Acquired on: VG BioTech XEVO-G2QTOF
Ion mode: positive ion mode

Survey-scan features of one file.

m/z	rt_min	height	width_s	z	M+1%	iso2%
84.044	0.97	5.0e2	3	-	-	-
142.084	1.14	1.3e2	5	-	-	-
100.038	1.33	1.2e2	4	-	-	-
246.098	1.38	2.1e1	10	-	-	-
84.045	1.52	2.7e2	13	-	-	-
84.043	2.23	1.1e2	5	-	-	-
163.037	2.30	3.1e2	4	-	-	-
135.049	2.45	4.0e1	3	-	-	-
163.038	2.70	2.6e3	5	-	-	-
117.034	2.71	1.4e2	4	-	-	-
763.114	3.09	1.4e2	2	-	-	-
163.038	3.15	9.4e2	5	-	-	-
133.050	3.82	8.5e1	5	-	-	-
303.050	3.92	2.1e3	4	1	13	-
465.100	3.93	1.1e2	3	-	-	-
287.055	4.20	2.2e3	3	-	-	-
177.059	4.53	2.1e2	4	-	-	-
169.082	4.60	1.7e2	3	-	-	-
191.143	4.76	1.9e2	6	-	-	-
122.024	4.98	6.2e1	5	-	-	-
122.029	5.02	7.5e1	3	-	-	-
124.079	5.38	5.7e1	3	-	-	-
123.081	5.39	4.6e2	13	-	-	-
107.083	5.39	7.7e1	9	-	-	-
169.086	5.54	1.3e3	6	-	-	-
485.252	5.54	6.6e2	4	1	14	-
503.258	5.54	5.6e2	7	-	-	-
467.248	5.54	2.2e2	5	-	-	-
503.274	5.55	4.1e2	5	-	-	-
468.246	5.55	7.6e1	5	-	-	-
1204.442	5.59	9.9e1	4	-	-	-
583.236	5.65	5.9e1	4	-	-	-
169.086	5.73	1.3e3	5	-	-	-
125.097	5.76	6.9e1	9	-	-	-
169.086	5.89	1.1e3	8	1	9	-
452.247	5.89	5.9e1	3	-	-	-
169.085	6.02	1.6e3	1	-	-	-
171.078	6.12	5.9e1	9	-	-	-
171.085	6.54	5.1e1	4	-	-	-
423.289	6.71	3.6e3	4	1	30	-
169.086	6.71	6.9e2	4	-	-	-
689.353	6.71	4.0e2	4	-	-	-
251.180	6.71	1.8e2	4	-	-	-
425.303	6.71	1.4e2	4	-	-	-
751.367	6.71	8.9e1	4	-	-	-
159.118	6.71	8.8e1	4	-	-	-
690.348	6.72	9.3e1	4	-	-	-
155.084	6.72	6.5e1	6	-	-	-
269.198	6.77	2.9e1	7	-	-	-
470.262	6.90	1.3e3	4	-	-	-
433.234	6.90	4.0e2	6	-	-	-
125.095	6.90	3.4e2	4	1	12	-
284.180	6.90	1.4e2	4	-	-	-
175.110	6.90	1.1e2	4	-	-	-
149.099	6.90	5.5e1	3	-	-	-
416.220	6.90	3.9e1	3	-	-	-
169.085	6.92	1.6e3	4	-	-	-
265.160	6.92	1.0e3	8	-	-	-
123.080	6.92	4.0e2	6	-	-	-
284.167	6.92	2.6e2	9	-	-	-
173.091	6.92	8.0e1	5	-	-	-
434.243	6.95	5.2e2	3	-	-	-
471.258	6.95	2.4e2	4	-	-	-
416.229	7.22	2.3e2	4	-	-	-
417.229	7.22	1.2e2	6	-	-	-
397.214	7.26	9.4e1	4	-	-	-
593.277	11.17	3.7e4	5	1	41	10
149.929	11.70	1.4e2	9	-	-	-
108.905	11.73	6.0e1	6	-	-	-
153.140	12.46	6.7e1	9	-	-	-
97.969	13.08	1.4e2	5	-	-	-
